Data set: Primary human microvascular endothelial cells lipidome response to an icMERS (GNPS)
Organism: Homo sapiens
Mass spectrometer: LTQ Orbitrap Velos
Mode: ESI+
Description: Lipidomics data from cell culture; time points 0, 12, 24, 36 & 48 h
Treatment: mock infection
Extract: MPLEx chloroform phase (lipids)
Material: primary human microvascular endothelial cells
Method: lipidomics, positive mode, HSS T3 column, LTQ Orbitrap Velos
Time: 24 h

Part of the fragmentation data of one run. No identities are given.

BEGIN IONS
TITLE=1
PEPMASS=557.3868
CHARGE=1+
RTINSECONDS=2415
445.2501 100
501.3125 62
389.1887 12
427.2425 3
123.1169 3
109.1011 2
END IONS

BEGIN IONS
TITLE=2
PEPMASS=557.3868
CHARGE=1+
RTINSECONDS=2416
501.2806 100
540.4297 31
539.4341 25
292.2083 12
445.2122 10
549.0643 9
538.6429 8
499.4199 5
501.9404 4
521.5653 3
522.4642 3
494.5586 2
475.4825 2
295.1687 2
END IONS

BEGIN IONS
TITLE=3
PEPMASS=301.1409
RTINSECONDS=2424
301.1411 100
240.2321 3
282.3155 2
245.0759 1
91.8577 1
274.0188 1
END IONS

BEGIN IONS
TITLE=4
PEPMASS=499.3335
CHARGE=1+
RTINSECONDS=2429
443.2714 100
387.2085 18
499.3335 16
END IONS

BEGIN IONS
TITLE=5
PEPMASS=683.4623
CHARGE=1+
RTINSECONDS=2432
624.3691 100
666.3565 88
665.5714 31
370.4489 26
625.4277 11
283.1875 9
429.2255 5
647.5571 5
627.3458 5
419.2735 4
309.2721 4
494.4676 4
675.1273 3
493.4205 3
559.1009 3
353.2862 3
342.4154 3
291.2806 3
589.7563 3
571.4324 3
503.5270 3
563.5906 3
630.4211 2
454.4414 2
477.3393 2
531.5394 2
648.4938 2
441.4088 2
END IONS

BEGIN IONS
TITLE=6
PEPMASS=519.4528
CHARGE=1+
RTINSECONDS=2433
407.3584 100
406.3551 67
501.5113 29
504.4241 22
365.3893 15
364.3323 14
405.3590 12
413.3293 8
502.4986 7
463.3564 6
503.4117 4
447.5012 4
483.5608 4
408.0916 3
363.1198 3
252.2912 3
473.5714 2
500.9004 2
END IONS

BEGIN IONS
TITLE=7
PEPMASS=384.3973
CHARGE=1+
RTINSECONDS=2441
366.3732 100
310.3106 34
323.3313 27
324.3623 10
342.3724 7
328.3570 7
272.2970 4
338.3729 3
198.1839 2
218.8305 2
170.9759 2
END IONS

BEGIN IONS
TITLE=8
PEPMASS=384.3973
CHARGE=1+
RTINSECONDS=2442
366.4284 100
367.3654 18
323.3618 11
END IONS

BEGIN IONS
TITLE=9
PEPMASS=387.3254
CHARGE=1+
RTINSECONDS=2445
201.0867 100
369.3665 15
173.0269 14
243.2468 12
219.0907 12
370.2835 10
331.2656 7
217.1236 7
352.4129 5
201.7608 4
149.1551 3
359.3218 2
END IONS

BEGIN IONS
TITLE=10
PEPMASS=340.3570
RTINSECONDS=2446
322.3317 100
284.2771 93
311.3568 49
268.2850 29
304.3797 28
323.3419 19
280.2813 16
225.1941 7
214.1761 7
283.3415 6
125.1182 6
228.2113 5
149.9119 4
209.2231 4
248.1273 4
123.0955 4
298.1989 4
156.0925 3
95.0170 3
325.0214 3
240.8026 3
109.0756 3
154.0980 3
236.2756 2
126.1288 2
276.1257 2
184.1512 2
END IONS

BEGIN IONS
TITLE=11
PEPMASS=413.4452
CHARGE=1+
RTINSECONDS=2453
395.3193 100
396.4012 49
301.1945 48
366.3865 31
367.4535 27
357.3261 20
283.1707 19
353.4125 16
203.1722 12
287.2417 12
273.2574 9
355.3298 9
352.6606 8
354.3814 8
339.2208 7
269.2967 7
171.0764 6
329.3751 6
267.2706 6
245.2012 6
265.2931 6
215.1992 6
189.1547 6
255.2148 6
370.7224 5
271.3031 5
217.1878 5
313.3368 4
229.2206 4
309.2354 4
371.3851 4
111.1424 4
377.3167 4
129.0307 4
237.2097 3
368.6650 3
END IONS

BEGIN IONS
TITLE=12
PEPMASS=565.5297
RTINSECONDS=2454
547.5042 100
507.5443 36
548.4400 27
505.5185 21
509.4806 16
529.5164 15
477.5493 12
519.4921 8
501.5716 7
520.4630 6
478.4135 6
530.3826 5
281.2575 4
537.6033 4
377.2603 4
447.4438 4
463.6542 4
417.4277 4
421.4731 4
379.2372 3
489.5091 3
295.2621 3
503.5613 3
521.5750 3
125.0575 3
283.0860 3
533.4183 3
341.3873 3
475.4402 3
269.0179 3
395.4041 3
465.2083 3
254.2455 3
391.3700 2
235.1433 2
435.4384 2
END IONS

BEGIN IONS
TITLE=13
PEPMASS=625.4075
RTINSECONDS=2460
607.3988 100
533.3724 43
517.3628 42
515.3037 30
339.2728 20
569.3412 14
251.0554 12
503.3401 10
411.2819 9
341.2095 8
200.9973 6
608.2639 4
249.0410 4
269.1863 3
215.0210 3
568.4384 3
231.0139 2
413.3866 2
END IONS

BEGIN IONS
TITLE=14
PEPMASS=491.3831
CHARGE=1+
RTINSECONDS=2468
473.4362 100
455.4234 15
433.4688 15
431.4409 11
435.3928 11
474.4315 6
445.3712 5
446.4212 5
379.4380 4
389.3617 4
109.1438 3
417.4490 3
391.3638 3
151.1395 3
456.2899 2
349.3839 2
403.3784 2
149.1301 2
179.1523 2
365.3653 2
END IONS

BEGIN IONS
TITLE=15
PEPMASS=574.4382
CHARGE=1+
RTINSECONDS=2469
556.4930 100
518.4108 54
487.3022 53
555.6514 32
557.3432 30
420.4290 19
537.6591 15
539.5239 14
516.4285 13
517.4134 13
476.4695 12
419.3711 11
415.4334 9
489.5294 8
538.5919 8
462.5192 7
515.4509 6
531.5403 6
499.4678 6
253.1440 5
473.7285 5
265.2962 4
565.8608 4
512.5546 4
501.4656 4
229.1970 4
488.7114 4
153.1667 4
461.4166 3
386.3889 3
400.4420 3
500.5159 3
349.3141 3
277.2390 3
490.5424 3
527.6318 3
END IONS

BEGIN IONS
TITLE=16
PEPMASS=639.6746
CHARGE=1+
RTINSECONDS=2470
583.3771 100
622.6534 59
581.4863 57
621.5806 35
584.3618 26
527.3563 24
353.3714 21
327.2007 18
326.3021 17
593.6529 14
582.4030 13
579.5972 13
339.3804 11
376.2870 11
551.5093 11
517.2933 10
475.5291 10
565.6085 9
604.5754 9
435.3248 8
449.4680 8
255.1369 7
549.6360 7
457.4615 6
539.2681 6
419.3427 6
515.7562 6
576.6134 6
464.9920 5
562.8056 5
393.1678 5
346.3094 5
547.6068 5
297.1711 5
594.9183 5
481.3409 5
END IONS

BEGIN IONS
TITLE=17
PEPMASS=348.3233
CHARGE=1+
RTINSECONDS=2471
290.3147 100
291.3074 71
331.3138 66
112.9867 56
115.1316 47
123.1411 47
134.0876 44
242.1380 39
302.3701 37
117.1292 34
223.2690 30
173.0573 25
259.2418 21
207.2498 19
222.1330 19
148.1589 18
204.1683 16
169.1103 16
218.1561 15
197.1167 15
273.1089 14
164.1309 13
202.2451 12
260.0999 12
150.0984 12
305.1612 11
167.1445 10
141.1192 8
END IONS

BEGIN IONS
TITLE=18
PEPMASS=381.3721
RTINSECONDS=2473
363.3090 100
325.1848 41
345.3285 26
269.2404 15
353.4016 7
349.4085 6
335.3370 6
227.2252 6
283.3047 6
323.3004 6
307.3050 6
321.2916 6
255.3049 5
311.3586 5
209.1966 4
241.2462 4
279.2553 4
364.4128 4
125.1335 4
213.1459 3
137.1206 3
293.2939 3
281.3305 3
177.2273 3
249.1433 3
251.2137 3
153.1329 3
325.8425 2
199.2144 2
225.2385 2
277.2922 2
331.3611 2
139.0772 2
END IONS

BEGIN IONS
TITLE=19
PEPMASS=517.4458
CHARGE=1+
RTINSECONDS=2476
405.3469 100
363.3654 17
502.4672 12
445.4242 4
405.9546 4
END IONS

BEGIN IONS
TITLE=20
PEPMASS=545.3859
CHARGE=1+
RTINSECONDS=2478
527.5128 100
489.4235 67
528.4687 28
526.4807 22
307.3158 19
487.4206 17
403.2488 14
509.5526 13
471.4344 11
502.4775 11
306.2396 10
501.5017 10
485.5653 9
510.4642 9
433.3036 8
517.6031 8
499.5432 7
511.5093 7
536.4697 6
419.3885 6
415.4061 5
515.4201 5
227.2333 5
460.5327 5
359.4340 4
455.5467 4
457.4805 4
337.4004 4
459.1401 4
231.1066 4
191.1771 4
305.3755 4
503.4348 4
445.4503 4
339.2506 3
483.3896 3
END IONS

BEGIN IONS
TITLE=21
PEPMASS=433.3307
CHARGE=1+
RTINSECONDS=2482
275.1409 100
289.1291 98
141.1427 83
127.1061 71
307.2097 27
293.2011 24
149.0513 23
415.4853 13
377.4301 3
195.1850 3
END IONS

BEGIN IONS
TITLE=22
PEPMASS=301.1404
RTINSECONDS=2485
283.3181 100
284.2224 44
217.1051 17
241.2161 15
127.1496 15
245.1865 15
227.2415 15
139.1016 11
235.2376 9
177.2159 9
225.2360 8
153.0867 7
157.0624 7
253.2064 7
111.1064 7
219.2735 7
201.1073 7
257.2659 7
273.1492 6
197.2373 6
273.7867 5
263.7800 4
260.1089 4
113.0985 4
179.2292 4
287.3376 3
229.1146 3
107.1257 3
216.2083 3
185.1357 3
238.2164 2
93.1161 2
END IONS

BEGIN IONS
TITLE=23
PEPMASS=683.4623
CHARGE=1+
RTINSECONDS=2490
666.3385 100
665.6938 61
370.3706 51
625.6229 15
494.4808 12
647.6006 12
552.8900 10
283.1922 9
505.5471 9
623.4909 9
627.4774 9
477.4148 8
559.5408 8
571.5032 7
521.5604 7
383.3005 7
624.5171 6
545.7285 6
599.4955 5
567.6815 5
558.6054 5
523.2603 5
502.4105 5
565.6513 5
503.4143 5
353.2493 5
674.4802 4
309.3145 4
265.2831 4
416.1643 4
557.4774 4
519.2613 4
563.6744 4
535.4634 4
637.4274 4
608.1346 4
END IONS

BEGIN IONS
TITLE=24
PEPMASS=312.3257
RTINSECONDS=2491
294.2495 100
295.2654 35
276.1622 15
151.1335 10
254.2572 9
270.2854 9
251.8322 8
267.1411 8
240.1738 8
170.0903 6
189.0919 6
268.1660 4
163.1116 4
112.0380 4
203.1807 3
209.2511 3
123.0410 3
228.2311 3
242.2948 2
150.1169 2
171.9405 2
END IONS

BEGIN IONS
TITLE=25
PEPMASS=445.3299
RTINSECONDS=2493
307.1334 100
139.1046 86
427.3619 72
314.3408 48
141.1590 45
289.0927 41
132.1000 41
287.0479 31
429.1412 22
305.1725 18
149.0196 17
333.2573 12
389.2817 10
189.0975 9
377.4427 8
319.2204 7
193.1287 7
167.1307 6
207.1543 4
315.2320 4
321.1258 4
277.2621 4
409.4635 4
436.9630 4
399.4212 4
428.2672 3
179.1384 3
323.3615 3
387.3492 3
371.3813 3
403.4310 3
125.1383 2
361.2938 2
217.1944 2
219.2009 2
343.3570 2
END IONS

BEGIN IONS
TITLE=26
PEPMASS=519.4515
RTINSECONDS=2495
407.3391 100
406.3884 75
501.5071 42
504.5625 19
364.3886 15
365.4492 14
405.3575 10
447.5359 7
463.3748 6
483.4638 4
363.3758 4
413.3989 4
503.7003 4
459.4617 3
502.3992 3
445.5466 3
408.3411 2
251.2564 2
461.4610 2
473.3938 2
END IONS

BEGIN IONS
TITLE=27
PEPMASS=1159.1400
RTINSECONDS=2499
1140.8752 100
775.2954 96
1072.6460 70
1141.5975 56
363.1725 53
955.8486 52
988.5412 50
1074.6990 49
1114.6278 49
625.6633 46
795.9913 43
900.9431 41
559.2745 39
860.5912 37
971.5424 36
441.3193 36
461.4149 33
713.5928 32
755.5093 31
927.7134 29
691.6238 27
1061.9509 24
537.0273 24
661.5796 24
930.4769 20
335.2655 17
593.6644 16
281.1325 14
875.0807 13
END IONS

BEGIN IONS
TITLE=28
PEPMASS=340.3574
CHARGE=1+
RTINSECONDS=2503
322.3113 100
323.3111 37
284.3456 20
304.3236 20
268.3092 15
266.1919 11
71.0964 11
239.2436 10
267.3292 10
305.2545 8
282.2653 8
312.3427 8
127.1118 8
169.1463 8
83.1146 5
303.6823 5
294.3148 5
197.1517 5
228.2027 4
140.1191 4
256.0857 4
111.1202 3
125.1562 3
98.1354 3
213.2564 3
227.2709 3
279.3278 3
149.1666 3
81.0892 3
295.2371 3
283.1407 3
196.0018 3
100.1176 2
END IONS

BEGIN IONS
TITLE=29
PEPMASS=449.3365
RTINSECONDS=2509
431.4597 100
393.4192 13
309.2894 13
123.0884 12
391.3998 11
413.4475 11
291.3396 8
307.3514 8
308.2914 7
137.1681 7
141.1213 6
430.4724 4
165.1848 4
392.3706 4
432.3512 4
221.2747 4
267.1912 3
379.4506 3
295.3359 3
290.3177 3
121.1536 3
403.4655 3
99.1320 3
233.2923 3
239.2921 3
323.2802 3
97.1341 2
191.2090 2
142.1631 2
289.3344 2
111.0956 2
END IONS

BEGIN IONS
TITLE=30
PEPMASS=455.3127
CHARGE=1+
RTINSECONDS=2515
437.4682 100
399.2130 48
413.3532 36
436.4556 28
438.3891 24
315.2406 22
385.3239 17
245.1947 16
329.1938 14
217.1238 12
267.2171 11
301.3646 10
395.4562 9
367.3378 9
419.0822 8
409.4839 7
397.3127 7
384.1844 6
325.2339 6
175.1025 6
341.1020 6
371.3032 6
381.3665 5
203.2214 5
402.3299 5
400.1971 5
401.2540 5
341.9772 5
273.2103 5
333.2624 4
207.1271 4
271.2808 4
343.2792 4
353.2793 4
352.3121 4
411.4666 4
END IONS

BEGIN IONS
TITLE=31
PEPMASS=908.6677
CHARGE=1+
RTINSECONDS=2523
255.2299 100
227.1639 80
649.5677 50
283.0692 19
891.7238 17
648.6110 7
487.4189 4
627.5350 4
515.4179 3
890.7363 2
531.4573 2
END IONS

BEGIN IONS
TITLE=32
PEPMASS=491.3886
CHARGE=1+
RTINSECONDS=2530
473.4387 100
435.2878 11
433.4917 10
455.5063 9
123.1245 9
431.3997 8
445.5032 7
379.2942 6
474.4586 5
417.4368 5
375.4262 4
463.4242 4
403.2602 4
446.4424 3
377.3537 3
378.3564 3
165.1784 3
179.1649 3
401.3472 2
349.3210 2
461.4617 2
434.3948 2
363.2556 2
482.9946 2
323.2767 2
321.2207 2
END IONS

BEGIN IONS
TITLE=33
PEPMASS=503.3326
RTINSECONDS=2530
391.2035 100
447.2657 60
363.1724 29
503.3271 9
335.1408 8
307.1095 7
419.2348 5
364.3269 4
363.3220 2
END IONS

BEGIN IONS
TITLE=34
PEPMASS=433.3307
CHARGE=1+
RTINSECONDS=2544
275.0963 100
289.1577 84
141.1328 71
127.1068 59
149.0031 50
293.1652 27
307.1815 25
99.1345 19
415.4196 14
288.3175 9
195.2213 3
166.9401 3
END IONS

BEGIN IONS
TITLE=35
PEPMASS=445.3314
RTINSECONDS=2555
139.1036 100
307.1798 74
289.0990 72
141.0830 63
427.3538 57
287.1093 53
389.1968 40
314.3096 35
428.8744 33
132.1351 31
85.1152 15
99.1051 13
149.0694 12
333.3186 12
305.1556 12
81.1109 6
189.1504 6
167.0786 5
193.1261 4
323.3303 4
207.2145 4
319.3653 4
361.3958 4
417.3641 3
400.3194 3
231.1594 3
387.3718 3
371.3576 2
135.1283 2
437.0764 2
125.1479 2
END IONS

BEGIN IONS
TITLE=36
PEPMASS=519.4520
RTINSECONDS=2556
407.3473 100
501.4595 77
406.3343 62
504.4492 20
365.3477 15
364.3690 11
405.3692 9
483.5291 7
123.0654 6
502.4854 5
447.4814 5
463.5015 5
413.3537 5
363.3470 4
193.1910 3
461.4298 3
445.4852 3
251.1880 2
473.3388 2
163.1647 2
475.5600 2
END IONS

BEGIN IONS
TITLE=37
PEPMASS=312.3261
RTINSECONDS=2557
294.3506 100
295.2745 17
140.1221 15
280.2950 15
238.2524 14
266.2493 13
183.2119 11
277.7879 7
152.1945 7
178.1267 7
271.2660 6
181.1561 6
228.2411 5
255.2570 5
270.2993 5
192.0965 5
137.1795 5
66.9381 5
201.2478 5
202.2029 5
149.1904 4
85.8721 4
199.1381 4
211.2077 4
107.0580 4
110.9970 3
169.2121 3
96.0757 3
191.1622 3
END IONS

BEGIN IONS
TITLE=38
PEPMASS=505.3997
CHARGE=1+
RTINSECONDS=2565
487.5439 100
449.3220 17
377.4052 11
445.3997 8
469.5312 8
447.4129 6
277.1726 6
137.1325 5
431.4340 4
393.6601 4
375.2329 3
477.7075 3
365.2612 3
459.6586 3
385.4520 3
331.4118 3
281.3359 3
442.3538 3
443.3383 2
468.5314 2
193.2014 2
403.3087 2
407.4530 2
363.4149 2
486.4783 2
347.0459 2
END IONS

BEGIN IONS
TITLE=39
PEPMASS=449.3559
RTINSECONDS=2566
431.4576 100
309.1946 74
308.2236 61
141.1554 49
142.1689 41
85.0595 37
291.1747 32
290.1654 30
307.2197 23
123.1234 18
289.2471 17
391.4836 16
99.1048 14
86.1080 13
151.0862 11
100.1234 9
109.1378 8
149.1093 8
137.1522 8
166.9503 8
393.3612 7
449.3493 7
165.0387 6
430.4490 6
392.3853 6
375.4317 5
191.2283 5
389.4692 5
207.2367 4
405.4567 4
305.2545 4
168.0813 3
150.0237 3
295.2555 3
247.3065 3
219.1925 3
END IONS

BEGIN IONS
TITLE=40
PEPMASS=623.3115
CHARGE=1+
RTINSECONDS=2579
511.2607 100
455.1984 61
567.3232 26
322.0140 11
399.1356 8
95.0853 6
109.1011 5
227.2011 4
123.1169 3
267.2678 3
228.2041 3
97.1008 3
END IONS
